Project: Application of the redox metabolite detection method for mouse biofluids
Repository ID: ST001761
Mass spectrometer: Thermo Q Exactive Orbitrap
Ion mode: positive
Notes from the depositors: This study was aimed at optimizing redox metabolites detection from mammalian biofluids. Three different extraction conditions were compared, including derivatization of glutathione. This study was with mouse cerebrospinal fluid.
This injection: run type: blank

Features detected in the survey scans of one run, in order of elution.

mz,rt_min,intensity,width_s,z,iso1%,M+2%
182.009,13.98,1.9e4,156,-,-,-
404.858,13.98,1.8e4,10,-,-,-
414.849,13.98,1.6e4,18,-,-,-
157.028,14.01,2.0e4,20,-,-,-
180.939,14.01,1.6e4,11,-,-,-
144.102,14.01,1.5e4,31,-,-,-
371.100,14.01,1.4e4,11,-,-,-
83.060,14.04,2.0e4,157,-,-,-
261.120,14.04,1.9e4,16,-,-,-
290.884,14.04,1.5e4,10,-,-,-
140.107,14.04,1.3e4,13,-,-,-
250.994,14.04,1.3e4,9,-,-,-
255.231,14.04,1.3e4,9,-,-,-
274.893,14.04,1.3e4,11,-,-,-
227.127,14.04,1.3e4,13,-,-,-
78.956,14.04,1.3e4,9,-,-,-
83.085,14.04,1.2e4,10,-,-,-
155.070,14.06,1.9e4,30,-,-,-
302.868,14.06,1.5e4,12,-,-,-
278.903,14.09,2.3e4,26,-,-,-
166.107,14.09,1.9e4,59,-,-,-
316.188,14.09,1.9e4,146,-,-,-
336.105,14.09,1.3e4,13,-,-,-
129.127,14.11,1.6e4,36,-,-,-
184.133,14.11,1.6e4,16,-,-,-
453.902,14.11,1.5e4,8,-,-,-
243.936,14.11,1.5e4,32,-,-,-
189.123,14.11,1.4e4,9,-,-,-
551.217,14.11,1.1e4,10,-,-,-
204.087,14.14,2.1e4,82,-,-,-
175.131,14.14,1.6e4,14,-,-,-
334.873,14.14,1.6e4,38,-,-,-
312.167,14.14,1.6e4,14,-,-,-
380.873,14.14,1.5e4,17,-,-,-
247.226,14.14,1.5e4,22,-,-,-
217.180,14.16,2.1e4,74,-,-,-
305.268,14.16,1.4e4,12,-,-,-
96.044,14.16,1.4e4,14,-,-,-
91.054,14.16,1.3e4,17,-,-,-
476.198,14.19,2.2e4,104,-,-,-
